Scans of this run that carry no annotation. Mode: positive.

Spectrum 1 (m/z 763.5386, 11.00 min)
high (>40%): [117.096 157.126 175.137 447.295 468.303 563.376 621.420 679.464 737.503 739.484]

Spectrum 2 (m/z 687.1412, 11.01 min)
high (>40%): [687.141]
low (<10%): [389.254 409.270 438.291 447.295 467.312 505.338 563.380 621.421 679.463]

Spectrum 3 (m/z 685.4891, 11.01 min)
high (>40%): [117.096 389.254 409.271 438.292 447.295 467.312 505.337 563.379 621.422 679.464]

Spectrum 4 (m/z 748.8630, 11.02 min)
high (>40%): [117.095 157.127 175.137 446.290 447.295 467.311 475.310 504.330 563.378 621.423]

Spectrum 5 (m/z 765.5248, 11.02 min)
high (>40%): [765.527]
low (<10%): [117.096 410.263 438.291 439.283 447.294 468.305 497.325 526.346 679.465]

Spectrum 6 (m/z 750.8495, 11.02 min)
high (>40%): [750.851]
low (<10%): [417.267 438.292 447.295 475.309 504.332 505.338 563.378 679.464 737.506]

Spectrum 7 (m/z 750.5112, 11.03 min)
high (>40%): [750.513]
low (<10%): [117.095 438.289 446.287 447.293 475.306 504.329 505.334 621.420 737.500]

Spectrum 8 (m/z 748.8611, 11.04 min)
high (>40%): [117.095 175.136 389.252 446.287 447.293 475.307 504.329 505.334 679.460 737.501]

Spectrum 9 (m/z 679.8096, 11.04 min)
high (>40%): [117.095 175.136 389.252 409.268 438.289 447.293 467.310 505.334 563.375 621.418]

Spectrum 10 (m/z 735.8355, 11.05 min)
high (>40%): [735.837]
low (<10%): [117.095 409.267 424.272 438.289 447.294 453.295 686.805 687.137 687.478]

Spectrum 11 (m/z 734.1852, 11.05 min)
high (>40%): [117.095 175.137 424.275 453.294 482.315 686.807 687.137 687.471 731.165 731.499]

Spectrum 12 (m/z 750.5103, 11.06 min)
high (>40%): [750.510]
low (<10%): [117.094 417.264 446.285 447.294 475.307 504.329 505.332 563.374 737.501]

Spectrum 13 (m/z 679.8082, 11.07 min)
high (>40%): [117.094 175.136 389.251 409.267 438.288 447.292 467.309 505.333 563.374 621.415]

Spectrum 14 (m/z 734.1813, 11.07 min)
high (>40%): [117.095 175.135 419.262 424.271 438.288 447.291 621.418 679.456 686.802 687.138]

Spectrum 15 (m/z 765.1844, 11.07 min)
high (>40%): [765.187]
low (<10%): [117.095 438.285 439.279 447.292 468.298 526.342 563.373 679.460 737.501]

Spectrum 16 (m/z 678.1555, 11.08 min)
high (>40%): [117.095 389.251 409.267 438.289 447.293 467.309 496.330 505.335 674.698 674.950]

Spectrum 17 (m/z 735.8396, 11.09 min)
high (>40%): [735.840]
low (<10%): [117.095 395.254 409.270 438.288 447.297 453.298 467.311 482.316 687.141]

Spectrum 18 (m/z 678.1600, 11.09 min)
high (>40%): [117.095 389.253 409.271 438.290 447.295 467.312 563.379 674.703 674.952 675.204]

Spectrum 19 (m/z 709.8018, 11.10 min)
high (>40%): [686.807 687.140 687.475]
mid (10-40%): [687.809 688.145 706.154 706.489 706.822 707.155 707.722]

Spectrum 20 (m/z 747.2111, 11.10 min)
high (>40%): [117.096 175.137 389.252 446.288 447.294 467.313 475.309 563.379 621.421 679.461]

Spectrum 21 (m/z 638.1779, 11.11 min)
high (>40%): [638.177]
low (<10%): [226.955 393.209 438.285 467.306 496.333 525.346 554.377 621.415 625.378]

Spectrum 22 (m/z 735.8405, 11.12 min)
high (>40%): [735.841]
low (<10%): [117.095 409.270 438.293 447.296 453.297 467.313 482.320 511.338 679.464]

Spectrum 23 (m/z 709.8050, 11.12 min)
high (>40%): [686.808 687.142 687.477 706.489 706.824]
mid (10-40%): [687.813 688.142 706.153 707.161 707.485]

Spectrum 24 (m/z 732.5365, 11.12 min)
high (>40%): [117.096 409.273 419.264 424.275 447.296 453.297 467.313 482.318 511.339 540.359]

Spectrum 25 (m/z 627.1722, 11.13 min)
high (>40%): [627.174]
low (<10%): [158.968 226.958 389.252 438.292 467.309 505.328 525.349 554.381 581.352]

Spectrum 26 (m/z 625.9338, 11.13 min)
high (>40%): [117.097 158.970 216.926 226.954 447.292 496.333 525.352 554.374 623.105 623.430]

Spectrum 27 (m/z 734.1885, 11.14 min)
high (>40%): [117.096 175.137 409.272 424.275 438.293 447.295 453.298 482.319 621.421 679.465]

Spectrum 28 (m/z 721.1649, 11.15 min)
high (>40%): [721.165]
low (<10%): [117.096 409.270 431.284 438.293 447.297 460.305 467.312 489.324 518.346]

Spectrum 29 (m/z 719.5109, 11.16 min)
high (>40%): [117.095 175.137 433.280 447.298 460.304 621.423 679.464 716.159 716.493 716.828]

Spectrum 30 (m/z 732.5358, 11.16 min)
high (>40%): [117.096 424.276 438.291 447.296 453.296 467.312 482.317 511.339 679.462 709.475]

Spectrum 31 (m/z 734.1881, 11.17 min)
high (>40%): [117.095 175.137 424.275 447.296 453.298 482.318 505.337 511.340 621.422 679.462]

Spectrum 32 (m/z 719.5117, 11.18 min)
high (>40%): [117.096 431.283 433.280 438.292 447.295 460.306 467.312 563.379 679.460 716.498]

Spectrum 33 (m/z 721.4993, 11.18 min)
high (>40%): [721.499]
low (<10%): [117.096 402.263 431.284 433.279 438.292 460.304 467.313 489.324 496.331]

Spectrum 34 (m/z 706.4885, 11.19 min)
high (>40%): [706.489]
mid (10-40%): [686.807 687.140 687.476]
low (<10%): [409.271 438.291 447.294 467.313 496.334 679.463]

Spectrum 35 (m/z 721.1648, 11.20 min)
high (>40%): [721.165]
low (<10%): [117.095 409.270 431.283 438.292 447.296 460.305 467.312 489.324 679.462]

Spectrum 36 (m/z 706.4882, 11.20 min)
high (>40%): [706.489]
mid (10-40%): [686.807 687.143]
low (<10%): [409.271 438.292 447.295 467.312 505.337 679.465 687.476]

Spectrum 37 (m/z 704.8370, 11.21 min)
high (>40%): [686.807 701.483 701.817 702.152]
mid (10-40%): [409.271 438.291 447.295 679.462 687.143 702.488]

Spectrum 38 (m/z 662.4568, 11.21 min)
high (>40%): [89.064 117.096 389.245 417.271 425.264 490.320 497.326 519.335 534.345 651.429]

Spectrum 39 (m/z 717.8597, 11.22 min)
high (>40%): [117.096 409.272 431.286 433.281 447.296 460.306 489.324 505.338 621.421 679.464]

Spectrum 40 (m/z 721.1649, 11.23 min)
high (>40%): [721.165]
low (<10%): [117.096 402.263 409.271 431.284 438.291 447.298 460.305 467.311 489.327]

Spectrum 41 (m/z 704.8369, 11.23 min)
high (>40%): [389.254 438.292 447.296 467.312 505.337 621.422 679.462 701.484 701.816 702.151]

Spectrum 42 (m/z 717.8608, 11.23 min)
high (>40%): [117.095 402.262 431.285 433.279 438.291 447.296 460.306 467.312 489.324 621.421]

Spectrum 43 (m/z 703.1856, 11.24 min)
high (>40%): [389.253 409.271 438.292 447.294 467.313 496.334 505.337 621.422 679.464 701.482]

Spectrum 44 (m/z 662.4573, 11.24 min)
high (>40%): [117.094 380.249 467.306 468.305 482.316 505.329 519.339 548.359 563.374 660.191]

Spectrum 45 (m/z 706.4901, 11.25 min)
high (>40%): [706.490]
low (<10%): [389.254 409.271 438.292 447.296 467.313 496.334 505.338 621.423 679.464]

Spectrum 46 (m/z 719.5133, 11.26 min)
high (>40%): [117.096 409.270 433.282 438.293 447.296 460.305 467.312 505.339 621.421 679.463]

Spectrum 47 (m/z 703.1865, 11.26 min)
high (>40%): [380.251 389.254 409.271 438.292 447.296 467.312 496.334 505.339 621.422 679.464]

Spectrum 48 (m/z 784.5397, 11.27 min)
high (>40%): [784.540]
low (<10%): [117.096 410.261 438.290 468.304 496.332 497.325 526.346 679.462 737.504]

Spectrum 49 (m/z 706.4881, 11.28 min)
high (>40%): [706.489]
low (<10%): [389.253 409.270 438.291 447.295 467.311 496.333 505.337 621.421 679.463]

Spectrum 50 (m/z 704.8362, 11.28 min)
high (>40%): [389.254 409.269 438.291 447.295 467.312 496.332 505.336 563.379 621.420 679.463]

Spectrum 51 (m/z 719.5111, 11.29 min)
high (>40%): [117.095 402.262 438.291 447.295 460.303 467.311 489.323 505.336 621.420 679.463]

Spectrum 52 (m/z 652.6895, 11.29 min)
high (>40%): [652.688]
low (<10%): [117.096 133.090 226.955 373.237 395.253 438.289 504.331 555.366 592.386]

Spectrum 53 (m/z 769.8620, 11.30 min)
high (>40%): [769.862]
low (<10%): [117.095 175.136 389.252 417.266 446.289 467.312 475.310 504.331 721.163]

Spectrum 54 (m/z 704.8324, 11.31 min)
high (>40%): [389.251 409.268 438.289 447.292 467.310 496.332 505.333 563.375 621.416 679.459]

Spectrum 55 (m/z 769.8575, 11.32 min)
high (>40%): [769.858]
low (<10%): [117.095 446.286 475.305 496.332 504.329 505.333 679.459 721.160 737.499]

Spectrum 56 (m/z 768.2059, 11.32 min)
high (>40%): [117.095 157.126 446.287 447.293 467.308 475.307 504.329 621.420 720.825 737.500]

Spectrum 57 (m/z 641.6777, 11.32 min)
high (>40%): [641.679]
low (<10%): [117.096 175.137 424.271 438.288 446.282 475.304 519.338 526.344 540.354]

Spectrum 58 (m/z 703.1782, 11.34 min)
high (>40%): [409.267 438.287 447.292 467.309 496.329 505.333 525.350 563.376 621.417 679.457]

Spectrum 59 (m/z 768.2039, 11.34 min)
high (>40%): [117.095 157.125 175.135 409.266 438.286 447.291 475.308 504.326 563.374 679.458]

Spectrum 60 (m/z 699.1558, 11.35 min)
high (>40%): [117.094 389.250 409.267 438.287 447.293 467.308 505.332 563.374 621.415 679.456]

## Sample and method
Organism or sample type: Mus musculus
Acquired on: impact
Sample: material: feces; time: day 24 post-infection; infection phase: post; health: Chagas disease (infected); treatment: Trypanosoma cruzi infection (CL+Luc); method: LC-MS C18 positive ESI, maXis Impact; extract: 50% methanol; latitude and longitude as deposited: 32.84 N, 117.26 W
Accession: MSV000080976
